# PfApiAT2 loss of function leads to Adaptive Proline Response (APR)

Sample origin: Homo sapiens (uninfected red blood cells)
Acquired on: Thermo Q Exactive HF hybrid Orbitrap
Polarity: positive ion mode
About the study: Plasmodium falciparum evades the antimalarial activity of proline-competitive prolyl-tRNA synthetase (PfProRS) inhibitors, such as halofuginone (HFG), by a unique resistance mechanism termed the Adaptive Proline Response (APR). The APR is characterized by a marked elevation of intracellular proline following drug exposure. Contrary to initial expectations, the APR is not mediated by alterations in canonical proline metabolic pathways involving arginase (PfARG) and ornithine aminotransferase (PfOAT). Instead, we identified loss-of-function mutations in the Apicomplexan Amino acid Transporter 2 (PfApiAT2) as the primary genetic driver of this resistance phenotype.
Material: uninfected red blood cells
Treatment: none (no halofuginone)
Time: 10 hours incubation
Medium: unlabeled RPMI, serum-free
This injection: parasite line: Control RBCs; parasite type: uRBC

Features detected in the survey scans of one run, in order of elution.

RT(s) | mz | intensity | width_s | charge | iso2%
619 | 118.065 | 7.4e5 | 6 | - | -
619 | 186.213 | 5.0e5 | 5 | - | -
620 | 231.170 | 2.8e5 | 5 | 1 | -
621 | 170.092 | 7.9e5 | 16 | - | -
621 | 118.065 | 7.0e5 | 3 | - | -
622 | 163.133 | 1.8e6 | 36 | - | -
622 | 72.081 | 2.4e5 | 2 | - | -
624 | 186.213 | 5.3e5 | 8 | - | -
624 | 188.115 | 4.0e5 | 5 | 2 | -
624 | 124.087 | 7.7e5 | 17 | - | -
624 | 399.144 | 4.5e5 | 7 | 1 | -
624 | 75.100 | 4.0e5 | 5 | - | -
624 | 187.218 | 2.6e5 | 4 | - | -
624 | 215.139 | 7.8e5 | 5 | 1 | -
624 | 186.230 | 5.2e5 | 45 | - | -
625 | 187.218 | 2.5e5 | 1 | 1 | -
626 | 146.165 | 2.5e6 | 20 | - | -
626 | 187.218 | 2.4e5 | 1 | - | -
627 | 175.144 | 6.6e5 | 5 | 1 | -
628 | 186.214 | 4.7e5 | 7 | - | -
629 | 143.997 | 4.2e5 | 220 | - | -
629 | 171.149 | 4.9e5 | 280 | - | -
629 | 186.213 | 4.9e5 | 4 | - | -
630 | 252.144 | 3.8e5 | 5 | - | -
630 | 187.218 | 3.3e5 | 5 | - | -
631 | 220.105 | 1.8e6 | 5 | 1 | -
631 | 199.121 | 3.0e5 | 4 | - | -
631 | 118.065 | 7.3e5 | 17 | - | -
631 | 84.960 | 5.5e5 | 34 | - | -
631 | 417.221 | 5.1e5 | 3 | 1 | -
631 | 257.172 | 7.0e5 | 5 | 1 | -
631 | 216.096 | 2.6e5 | 50 | - | -
632 | 113.107 | 8.9e5 | 2 | - | -
632 | 399.125 | 2.9e5 | 15 | - | -
634 | 186.213 | 5.1e5 | 4 | - | -
634 | 113.107 | 1.6e6 | 3 | 1 | -
636 | 83.060 | 3.8e5 | 17 | - | -
636 | 102.128 | 7.1e5 | 8 | - | -
636 | 187.218 | 2.4e5 | 2 | - | -
637 | 104.107 | 2.1e6 | 2 | 1 | -
637 | 296.065 | 1.4e6 | 3 | 1 | -
637 | 186.213 | 5.0e5 | 9 | - | -
637 | 187.218 | 3.0e5 | 2 | - | -
637 | 124.087 | 6.7e5 | 9 | - | -
638 | 186.214 | 5.1e5 | 3 | - | -
639 | 187.218 | 2.6e5 | 3 | - | -
639 | 144.982 | 7.5e5 | 11 | 1 | -
641 | 83.060 | 3.5e5 | 5 | - | -
641 | 186.214 | 4.8e5 | 4 | - | -
642 | 187.218 | 2.4e5 | 2 | - | -
643 | 214.079 | 3.9e5 | 65 | - | -
644 | 214.100 | 4.3e5 | 150 | - | -
644 | 125.986 | 1.5e6 | 26 | - | -
644 | 167.013 | 8.7e5 | 35 | - | -
644 | 144.982 | 8.2e5 | 11 | - | -
644 | 186.213 | 5.8e5 | 5 | - | -
645 | 102.128 | 6.6e5 | 4 | - | -
645 | 124.087 | 6.5e5 | 5 | - | -
648 | 187.218 | 2.7e5 | 4 | - | -
648 | 83.060 | 4.4e5 | 61 | - | -
648 | 186.213 | 5.1e5 | 10 | - | -
649 | 112.112 | 3.2e5 | 2 | - | -
649 | 129.139 | 1.7e6 | 2 | - | -
650 | 72.081 | 5.1e5 | 2 | - | -
650 | 112.112 | 5.6e5 | 1 | - | -
651 | 72.081 | 7.3e5 | 1 | - | -
651 | 124.087 | 5.5e5 | 2 | - | -
652 | 72.081 | 1.1e6 | 2 | - | -
652 | 112.112 | 8.6e5 | 2 | - | -
652 | 102.128 | 7.0e5 | 8 | - | -
652 | 124.087 | 5.9e5 | 6 | - | -
653 | 144.982 | 7.6e5 | 29 | - | -
653 | 163.133 | 1.7e6 | 12 | - | -
653 | 112.112 | 1.0e6 | 2 | - | -
653 | 186.230 | 6.0e5 | 40 | - | -
653 | 146.170 | 4.4e5 | 9 | - | -
653 | 160.181 | 2.5e5 | 20 | - | -
653 | 187.218 | 2.4e5 | 1 | - | -
654 | 146.170 | 3.1e5 | 4 | - | -
654 | 176.128 | 2.4e5 | 7 | - | -
654 | 72.081 | 1.2e6 | 2 | - | -
655 | 186.213 | 5.2e5 | 15 | - | -
656 | 118.086 | 2.0e6 | 7 | - | -
656 | 125.986 | 1.3e6 | 3 | 1 | -
656 | 118.065 | 7.6e5 | 27 | - | -
656 | 102.128 | 6.8e5 | 18 | - | -
656 | 146.171 | 4.7e5 | 34 | - | -
656 | 146.980 | 3.6e5 | 46 | - | -
656 | 187.218 | 2.6e5 | 5 | - | -
657 | 146.159 | 4.4e5 | 10 | - | -
657 | 206.085 | 2.9e5 | 5 | 2 | -
658 | 84.960 | 4.9e5 | 14 | - | -
658 | 72.081 | 1.4e6 | 5 | - | -
660 | 124.096 | 2.4e5 | 2 | - | -
660 | 72.081 | 1.4e6 | 5 | 1 | -
660 | 75.092 | 2.6e5 | 14 | - | -
661 | 124.087 | 6.0e5 | 4 | - | -
661 | 187.218 | 2.6e5 | 2 | - | -
661 | 186.214 | 4.8e5 | 11 | - | -
662 | 123.594 | 2.2e6 | 5 | - | -
662 | 229.154 | 2.6e5 | 6 | - | -
663 | 112.112 | 1.0e6 | 2 | - | -
663 | 187.218 | 2.7e5 | 3 | - | -
663 | 75.100 | 4.2e5 | 13 | - | -
664 | 118.123 | 2.4e5 | 111 | - | -
665 | 72.081 | 1.2e6 | 2 | - | -
666 | 147.162 | 6.8e5 | 44 | - | -
666 | 187.218 | 2.6e5 | 3 | - | -
666 | 146.154 | 2.4e5 | 5 | - | -
666 | 131.162 | 6.6e5 | 15 | - | -
666 | 124.087 | 5.6e5 | 6 | - | -
666 | 186.213 | 5.3e5 | 7 | - | -
666 | 146.159 | 4.1e5 | 9 | - | -
666 | 112.112 | 1.3e6 | 4 | - | -
666 | 205.154 | 7.6e5 | 6 | 1 | -
666 | 186.233 | 2.4e5 | 17 | - | -
667 | 72.081 | 1.4e6 | 5 | - | -
667 | 125.986 | 1.2e6 | 7 | - | -
669 | 163.133 | 1.7e6 | 11 | - | -
669 | 146.159 | 3.7e5 | 5 | - | -
669 | 112.112 | 1.2e6 | 11 | - | -
669 | 187.218 | 2.5e5 | 2 | - | -
670 | 215.088 | 2.8e5 | 5 | - | -
670 | 124.087 | 6.0e5 | 3 | - | -
670 | 186.214 | 4.5e5 | 4 | - | -
670 | 146.159 | 3.5e5 | 5 | - | -
671 | 186.213 | 4.8e5 | 9 | - | -
672 | 125.986 | 1.4e6 | 2 | 1 | -
672 | 84.960 | 5.3e5 | 123 | - | -
672 | 118.086 | 1.9e6 | 12 | - | -
672 | 72.081 | 1.3e6 | 2 | - | -
673 | 484.276 | 1.8e6 | 7 | 1 | -
673 | 102.128 | 6.6e5 | 9 | - | -
674 | 125.986 | 1.1e6 | 2 | - | -
674 | 214.081 | 4.3e5 | 31 | - | -
674 | 146.160 | 3.2e5 | 3 | - | -
675 | 245.233 | 6.1e5 | 16 | - | -
675 | 72.081 | 1.2e6 | 4 | - | -
676 | 214.098 | 3.2e5 | 19 | - | -
676 | 125.986 | 1.1e6 | 2 | - | -
676 | 124.087 | 5.7e5 | 5 | - | -
676 | 186.213 | 5.3e5 | 6 | - | -
677 | 75.100 | 3.9e5 | 3 | - | -
678 | 72.081 | 1.2e6 | 3 | - | -
678 | 186.213 | 4.8e5 | 3 | - | -
678 | 146.159 | 3.5e5 | 10 | - | -
680 | 124.087 | 4.9e5 | 2 | - | -
680 | 298.187 | 2.9e5 | 9 | 1 | -
681 | 72.081 | 9.5e5 | 1 | - | -
681 | 125.986 | 1.0e6 | 2 | - | -
682 | 124.087 | 4.6e5 | 2 | - | -
682 | 118.086 | 1.8e6 | 3 | - | -
682 | 112.112 | 8.6e5 | 8 | - | -
682 | 129.102 | 6.3e5 | 5 | - | -
682 | 187.218 | 2.4e5 | 4 | - | -
684 | 186.230 | 5.9e5 | 28 | - | -
684 | 124.087 | 5.2e5 | 1 | - | -
684 | 72.081 | 1.1e6 | 8 | - | -
684 | 144.982 | 6.1e5 | 31 | - | -
685 | 146.160 | 2.4e5 | 15 | - | -
686 | 198.185 | 2.6e6 | 326 | - | -
686 | 118.086 | 1.9e6 | 5 | - | -
686 | 163.133 | 1.7e6 | 22 | - | -
686 | 112.112 | 8.0e5 | 5 | - | -
686 | 186.213 | 5.4e5 | 15 | - | -
686 | 124.087 | 5.3e5 | 3 | - | -
686 | 129.102 | 3.5e5 | 3 | - | -
687 | 147.168 | 2.8e6 | 3 | - | -
687 | 186.230 | 5.6e5 | 28 | - | -
687 | 123.081 | 2.3e5 | 43 | - | -
688 | 130.086 | 7.6e5 | 5 | 1 | -
688 | 214.079 | 3.9e5 | 45 | - | -
688 | 75.100 | 3.8e5 | 7 | - | -
689 | 118.086 | 1.8e6 | 5 | - | -
690 | 147.169 | 2.4e6 | 1 | - | -
690 | 214.647 | 1.9e6 | 6 | 2 | -
690 | 161.165 | 5.2e5 | 11 | - | -
691 | 112.112 | 6.3e5 | 3 | - | -
692 | 147.169 | 2.3e6 | 1 | - | -
692 | 187.218 | 2.9e5 | 3 | - | -
694 | 72.081 | 8.7e5 | 4 | - | -
694 | 187.218 | 2.7e5 | 2 | - | -
695 | 147.168 | 2.2e6 | 5 | - | -
695 | 72.081 | 8.0e5 | 2 | - | -
696 | 118.086 | 1.6e6 | 4 | - | -
696 | 163.133 | 1.4e6 | 6 | - | -
696 | 422.128 | 4.6e5 | 32 | 2 | -
696 | 186.215 | 4.4e5 | 7 | - | -
696 | 124.087 | 4.4e5 | 7 | - | -
698 | 187.218 | 2.7e5 | 3 | - | -
698 | 118.086 | 1.8e6 | 5 | - | -
699 | 147.169 | 1.9e6 | 1 | - | -
699 | 187.218 | 2.6e5 | 4 | - | -
699 | 72.081 | 7.5e5 | 1 | - | -
700 | 72.081 | 7.9e5 | 7 | - | -
700 | 102.128 | 6.6e5 | 25 | - | -
700 | 186.213 | 5.0e5 | 10 | - | -
700 | 170.123 | 3.0e5 | 5 | - | -
700 | 228.170 | 2.9e5 | 6 | - | -
701 | 84.081 | 2.3e5 | 2 | - | -
701 | 229.154 | 5.2e5 | 6 | 1 | -
701 | 147.612 | 4.5e5 | 5 | - | -
701 | 340.222 | 3.1e5 | 5 | - | -
702 | 186.230 | 5.3e5 | 18 | - | -
702 | 124.087 | 4.6e5 | 7 | - | -
703 | 216.096 | 2.6e5 | 51 | - | -
703 | 160.023 | 3.8e5 | 260 | - | -
703 | 125.986 | 1.2e6 | 9 | - | -
704 | 243.157 | 5.0e5 | 6 | - | -
705 | 186.213 | 5.3e5 | 10 | - | -
705 | 147.169 | 2.1e6 | 1 | - | -
706 | 118.086 | 1.6e6 | 5 | - | -
706 | 187.218 | 2.8e5 | 5 | - | -
707 | 102.128 | 5.8e5 | 2 | - | -
707 | 72.081 | 7.0e5 | 5 | - | -
708 | 147.168 | 2.0e6 | 8 | - | -
708 | 163.133 | 1.7e6 | 18 | - | -
708 | 124.087 | 4.3e5 | 5 | - | -
709 | 118.086 | 1.6e6 | 7 | - | -
709 | 186.214 | 4.6e5 | 3 | - | -
709 | 114.092 | 3.9e5 | 175 | - | -
709 | 147.168 | 1.8e6 | 1 | - | -
710 | 125.986 | 1.1e6 | 12 | - | -
710 | 118.065 | 7.9e5 | 66 | - | -
710 | 186.213 | 5.2e5 | 7 | - | -
710 | 249.184 | 2.9e5 | 58 | - | -
710 | 83.060 | 3.8e5 | 12 | - | -
711 | 187.218 | 2.6e5 | 5 | - | -
712 | 72.081 | 6.6e5 | 15 | - | -
712 | 102.128 | 7.0e5 | 16 | 1 | -
713 | 229.088 | 1.1e6 | 5 | 2 | -
713 | 457.168 | 7.1e5 | 5 | 1 | -
715 | 214.079 | 4.2e5 | 81 | - | -
715 | 124.087 | 4.0e5 | 3 | - | -
715 | 75.100 | 3.6e5 | 5 | - | -
715 | 186.213 | 4.6e5 | 4 | - | -
715 | 187.218 | 2.6e5 | 3 | - | -
716 | 186.213 | 5.4e5 | 9 | - | -
717 | 118.086 | 1.6e6 | 11 | - | -
717 | 163.133 | 1.4e6 | 2 | - | -
717 | 187.218 | 2.8e5 | 2 | - | -
718 | 185.630 | 2.5e6 | 7 | - | -
718 | 124.087 | 4.2e5 | 7 | - | -
718 | 215.088 | 2.8e5 | 9 | - | -
719 | 141.000 | 2.2e6 | 492 | - | -
720 | 186.230 | 4.8e5 | 6 | - | -
722 | 794.116 | 4.4e5 | 5 | - | -
722 | 694.852 | 2.6e5 | 6 | 2 | -
722 | 793.973 | 3.9e5 | 5 | - | -
722 | 695.103 | 2.6e5 | 5 | - | -
722 | 186.213 | 4.6e5 | 4 | - | -
723 | 187.218 | 2.4e5 | 7 | - | -
724 | 473.119 | 2.8e5 | 7 | - | -
724 | 694.978 | 5.1e5 | 4 | - | -
724 | 794.260 | 2.8e5 | 5 | - | -
725 | 129.139 | 2.2e6 | 18 | - | -
725 | 125.986 | 1.2e6 | 13 | - | -
725 | 102.128 | 6.2e5 | 6 | 1 | -
725 | 124.087 | 4.5e5 | 3 | - | -
725 | 187.218 | 2.6e5 | 4 | - | -
726 | 186.213 | 4.8e5 | 6 | - | -
726 | 216.096 | 2.6e5 | 24 | - | -
729 | 215.088 | 2.4e5 | 2 | - | -
729 | 72.081 | 5.2e5 | 11 | - | -
730 | 186.215 | 5.6e5 | 4 | - | -
730 | 186.213 | 4.7e5 | 10 | - | -
730 | 187.218 | 2.5e5 | 9 | - | -
730 | 118.086 | 1.6e6 | 4 | - | -
730 | 75.100 | 4.1e5 | 11 | - | -
732 | 83.060 | 3.4e5 | 16 | - | -
733 | 186.213 | 5.1e5 | 5 | - | -
734 | 124.087 | 4.1e5 | 11 | - | -
736 | 163.133 | 1.7e6 | 22 | - | -
736 | 83.060 | 3.5e5 | 4 | - | -
736 | 75.100 | 3.3e5 | 2 | - | -
737 | 186.213 | 5.1e5 | 6 | - | -
737 | 129.139 | 1.7e6 | 24 | - | -
738 | 186.228 | 4.8e5 | 26 | - | -
738 | 72.081 | 5.1e5 | 2 | 1 | -
739 | 118.065 | 6.8e5 | 12 | - | -
739 | 124.087 | 4.0e5 | 6 | - | -
740 | 147.168 | 1.3e6 | 1 | - | -
740 | 125.986 | 9.9e5 | 4 | - | -
740 | 102.128 | 6.4e5 | 30 | - | -
740 | 187.218 | 2.5e5 | 2 | - | -
740 | 186.213 | 4.8e5 | 7 | - | -
740 | 83.060 | 3.2e5 | 6 | - | -
741 | 187.218 | 2.5e5 | 1 | - | -
742 | 72.081 | 5.2e5 | 4 | - | -
742 | 216.096 | 2.5e5 | 28 | - | -
743 | 118.086 | 1.5e6 | 3 | - | -
743 | 125.986 | 9.2e5 | 5 | - | -
743 | 72.081 | 5.0e5 | 3 | - | -
743 | 104.107 | 2.5e5 | 21 | - | -
744 | 186.214 | 4.9e5 | 8 | - | -
745 | 118.086 | 1.5e6 | 2 | - | -
745 | 186.230 | 5.5e5 | 40 | - | -
746 | 147.168 | 1.1e6 | 1 | - | -
746 | 124.087 | 4.0e5 | 2 | - | -
747 | 215.088 | 3.0e5 | 2 | - | -
748 | 186.213 | 4.6e5 | 6 | - | -
748 | 125.986 | 9.4e5 | 2 | - | -
748 | 72.081 | 4.4e5 | 2 | - | -
749 | 118.086 | 1.5e6 | 3 | - | -
749 | 72.081 | 4.2e5 | 1 | - | -
749 | 112.112 | 3.7e5 | 25 | - | -
750 | 125.986 | 1.0e6 | 3 | - | -
750 | 186.213 | 5.0e5 | 6 | - | -
750 | 186.214 | 5.0e5 | 1 | - | -
750 | 124.087 | 3.8e5 | 4 | - | -
750 | 187.218 | 2.7e5 | 3 | - | -
751 | 214.100 | 4.1e5 | 43 | - | -
752 | 187.218 | 2.5e5 | 2 | - | -
753 | 186.213 | 4.6e5 | 5 | - | -
753 | 75.100 | 3.5e5 | 20 | - | -
753 | 124.087 | 3.7e5 | 2 | 1 | -
753 | 83.060 | 3.4e5 | 5 | - | -
754 | 118.086 | 1.6e6 | 6 | - | -
755 | 124.087 | 3.6e5 | 2 | - | -
756 | 125.986 | 1.0e6 | 5 | - | -
756 | 186.230 | 5.7e5 | 15 | - | -
756 | 163.133 | 1.9e6 | 23 | - | -
756 | 72.081 | 5.0e5 | 8 | - | -
756 | 114.092 | 3.8e5 | 54 | - | -
756 | 186.213 | 5.4e5 | 4 | - | -
758 | 118.065 | 7.0e5 | 34 | - | -
760 | 187.218 | 2.4e5 | 2 | - | -
760 | 118.086 | 1.4e6 | 2 | - | -
760 | 186.213 | 4.7e5 | 5 | - | -
761 | 102.128 | 5.1e5 | 3 | - | -
761 | 72.081 | 4.2e5 | 2 | - | -
761 | 187.218 | 2.5e5 | 3 | - | -
761 | 118.086 | 1.4e6 | 2 | - | -
761 | 186.213 | 4.6e5 | 5 | - | -
761 | 124.087 | 4.2e5 | 7 | 1 | -
763 | 118.086 | 1.3e6 | 2 | - | -
763 | 684.381 | 2.5e5 | 1 | - | -
764 | 187.219 | 2.7e5 | 2 | - | -
764 | 186.218 | 8.2e5 | 3 | - | -
764 | 214.079 | 4.2e5 | 83 | - | -
765 | 125.986 | 9.7e5 | 9 | - | -
765 | 186.230 | 3.3e5 | 7 | - | -
765 | 684.480 | 5.8e5 | 6 | - | -
766 | 760.310 | 1.1e6 | 8 | 3 | -
766 | 760.088 | 2.6e5 | 1 | - | -
766 | 684.881 | 3.4e5 | 1 | - | -
766 | 684.681 | 7.5e5 | 4 | - | -
767 | 760.199 | 8.2e5 | 4 | 1 | -
767 | 163.133 | 1.5e6 | 3 | - | -
767 | 760.867 | 5.8e5 | 7 | - | -
767 | 684.380 | 4.8e5 | 6 | - | -
767 | 760.533 | 1.6e6 | 7 | - | -
767 | 214.100 | 3.3e5 | 2 | - | -
768 | 760.979 | 2.8e5 | 7 | - | -
768 | 215.088 | 2.7e5 | 8 | - | -
768 | 760.756 | 7.8e5 | 8 | - | -
768 | 684.580 | 6.6e5 | 4 | - | -
768 | 760.422 | 1.4e6 | 7 | - | -
768 | 214.081 | 5.4e5 | 11 | - | -
768 | 186.215 | 5.1e5 | 10 | - | -
768 | 762.864 | 2.7e5 | 5 | - | -
769 | 684.280 | 2.9e5 | 6 | 2 | -
769 | 125.986 | 1.1e6 | 2 | - | -
769 | 124.087 | 3.2e5 | 3 | - | -
771 | 141.958 | 7.1e5 | 17 | - | -
771 | 72.081 | 3.1e5 | 2 | - | -
771 | 102.128 | 4.9e5 | 4 | - | -
771 | 125.986 | 8.6e5 | 1 | - | -
772 | 187.218 | 2.4e5 | 5 | - | -
773 | 124.087 | 3.1e5 | 7 | - | -
773 | 72.081 | 3.4e5 | 3 | - | -
774 | 187.218 | 2.4e5 | 2 | - | -
774 | 186.213 | 5.1e5 | 19 | - | -
775 | 118.086 | 1.3e6 | 13 | - | -
775 | 72.081 | 3.4e5 | 2 | - | -
777 | 118.086 | 1.4e6 | 5 | - | -
777 | 186.214 | 4.0e5 | 3 | - | -
778 | 72.081 | 3.7e5 | 3 | - | -
778 | 159.969 | 3.3e5 | 111 | - | -
780 | 72.081 | 3.6e5 | 7 | - | -
781 | 131.162 | 6.6e5 | 26 | - | -
781 | 163.133 | 1.8e6 | 9 | - | -
781 | 217.107 | 5.9e5 | 262 | - | -
781 | 186.213 | 5.0e5 | 5 | - | -
781 | 124.087 | 3.1e5 | 1 | - | -
781 | 187.218 | 2.7e5 | 2 | - | -
782 | 129.139 | 1.4e6 | 25 | - | -
782 | 125.986 | 1.1e6 | 9 | - | -
782 | 167.013 | 6.9e5 | 64 | - | -
782 | 149.023 | 4.4e5 | 113 | - | -
782 | 118.065 | 6.0e5 | 3 | - | -
783 | 187.218 | 2.5e5 | 1 | - | -
783 | 118.065 | 6.5e5 | 1 | - | -
783 | 186.233 | 2.7e5 | 57 | - | -
784 | 186.215 | 5.1e5 | 7 | - | -
785 | 187.218 | 2.7e5 | 4 | - | -
786 | 167.013 | 5.6e5 | 5 | - | -
786 | 163.133 | 1.7e6 | 3 | - | -
787 | 124.087 | 3.7e5 | 4 | - | -
787 | 186.213 | 5.3e5 | 14 | - | -
